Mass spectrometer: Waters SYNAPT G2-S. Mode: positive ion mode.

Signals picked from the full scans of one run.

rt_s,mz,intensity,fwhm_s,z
415,170.097,2.3e2,12,-
417,1182.091,4.7e2,4,-
417,279.157,3.5e2,9,-
417,120.024,3.0e2,17,-
417,308.909,2.3e2,48,-
418,140.961,3.4e2,18,-
418,357.212,2.0e2,7,-
419,1107.965,3.6e2,7,-
419,149.015,3.3e2,22,-
419,933.162,3.3e2,8,-
419,238.983,3.1e2,13,-
419,309.207,2.6e2,16,-
420,206.917,3.7e2,17,-
421,214.918,4.5e2,28,-
421,145.036,3.6e2,15,-
421,159.006,1.8e2,16,-
422,558.421,4.1e2,4,-
422,144.983,2.6e2,22,-
423,208.983,4.2e2,18,-
423,1170.322,2.2e2,8,-
423,160.962,1.9e2,18,-
423,123.015,1.8e2,15,-
424,173.079,3.2e2,21,-
424,177.009,2.8e2,13,-
424,293.210,1.7e2,10,-
425,302.288,5.5e2,3,-
425,224.957,5.3e2,15,-
425,1185.401,3.0e2,14,-
425,264.984,2.5e2,20,-
426,208.916,3.6e2,45,-
427,220.920,3.8e2,25,-
427,209.155,2.6e2,6,-
429,248.915,2.8e2,48,-
430,198.958,1.8e2,23,-
431,281.103,2.7e2,8,-
431,182.962,2.0e2,12,-
431,335.222,1.8e2,24,-
432,131.064,3.9e2,20,-
432,194.968,2.5e2,6,-
432,229.143,1.8e2,32,-
432,236.993,1.6e2,13,-
433,192.940,4.0e2,37,-
433,218.939,3.9e2,13,-
433,184.970,2.9e2,10,-
433,264.981,2.3e2,8,-
433,176.956,2.0e2,9,-
433,115.965,1.9e2,24,-
433,256.929,1.8e2,21,-
433,195.913,1.6e2,10,-
434,423.234,3.3e2,8,-
434,117.981,2.0e2,13,-
434,280.095,1.8e2,8,-
435,288.289,3.8e2,5,-
435,383.243,3.0e2,8,-
435,413.270,2.9e2,7,-
435,236.987,1.8e2,18,-
436,194.119,4.4e2,21,-
436,352.251,2.5e2,9,-
436,129.015,2.2e2,24,-
437,210.913,2.1e2,16,-
437,238.982,1.7e2,6,-
438,616.465,4.9e2,6,-
438,335.168,3.2e2,14,-
438,179.064,2.6e2,16,-
438,262.253,2.1e2,29,-
438,278.908,1.8e2,13,-
439,214.254,8.8e2,4,-
439,293.173,3.5e2,13,-
439,379.194,2.4e2,24,-
439,302.890,2.3e2,9,-
439,413.264,2.0e2,10,-
441,212.237,4.4e2,5,-
441,358.173,1.8e2,9,-
442,132.004,6.8e2,80,-
442,123.016,2.1e2,7,-
443,103.009,5.4e2,33,-
445,270.129,4.6e2,6,-
445,263.238,2.2e2,6,-
445,187.146,2.2e2,6,-
445,198.940,1.7e2,17,-
445,143.960,1.6e2,9,-
446,145.036,5.0e2,51,-
446,348.328,4.1e2,3,-
448,506.316,3.4e2,21,-
448,283.263,2.8e2,13,-
448,254.249,2.3e2,4,-
448,360.364,1.9e2,15,-
449,245.153,2.7e2,9,-
449,278.248,2.5e2,21,-
449,223.189,2.4e2,8,-
449,293.211,2.3e2,15,-
449,174.128,2.2e2,11,-
449,321.237,2.0e2,8,-
450,812.443,6.1e2,9,-
450,813.445,5.4e2,6,-
450,258.280,3.8e2,10,-
450,674.514,2.0e2,9,-
450,159.058,1.7e2,15,-
450,268.922,1.6e2,10,-
451,186.185,7.2e2,6,-
